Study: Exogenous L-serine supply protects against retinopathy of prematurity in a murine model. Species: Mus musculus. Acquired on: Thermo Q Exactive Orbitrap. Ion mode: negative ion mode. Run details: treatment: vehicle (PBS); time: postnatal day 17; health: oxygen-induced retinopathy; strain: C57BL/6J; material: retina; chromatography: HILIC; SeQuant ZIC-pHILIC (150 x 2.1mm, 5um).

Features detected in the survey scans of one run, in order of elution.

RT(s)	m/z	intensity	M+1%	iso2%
953	255.8793	1.3e4	-	-
953	350.8595	1.2e4	-	-
954	94.9960	2.7e4	-	-
954	273.8822	2.0e4	-	-
955	118.0496	1.2e4	-	-
957	183.9986	1.6e4	-	-
959	172.9974	1.3e4	-	-
962	167.9819	1.9e4	-	-
964	172.9151	1.6e4	-	-
965	116.9043	1.1e4	-	-
966	94.9625	2.9e4	-	-
966	82.9529	2.1e4	-	-
970	294.8870	1.3e4	-	-
972	94.9964	2.3e4	-	-
972	176.9279	1.7e4	-	-
973	222.9136	1.7e4	-	-
973	274.9052	1.2e4	-	-
975	94.9957	2.8e4	-	-
975	137.0261	1.7e4	-	-
976	234.9312	1.9e4	-	-
977	195.0497	5.4e4	-	-
977	228.9142	1.3e4	-	-
977	313.9299	1.2e4	-	-
977	136.9351	1.2e4	-	-
979	174.9534	1.1e5	-	-
979	370.8677	1.5e4	-	-
980	197.9925	2.1e4	-	-
980	293.8901	1.7e4	-	-
980	244.9599	1.5e4	-	-
980	198.9898	1.3e4	-	-
983	310.9010	6.3e4	-	-
983	94.9959	3.0e4	-	-
983	256.9600	2.5e4	-	-
983	167.9819	2.0e4	-	-
983	304.9267	1.5e4	-	-
983	148.9717	1.4e4	-	-
984	292.8904	9.4e4	-	-
984	156.9428	4.9e4	-	-
984	134.9717	4.1e4	-	-
984	233.9230	3.7e4	-	-
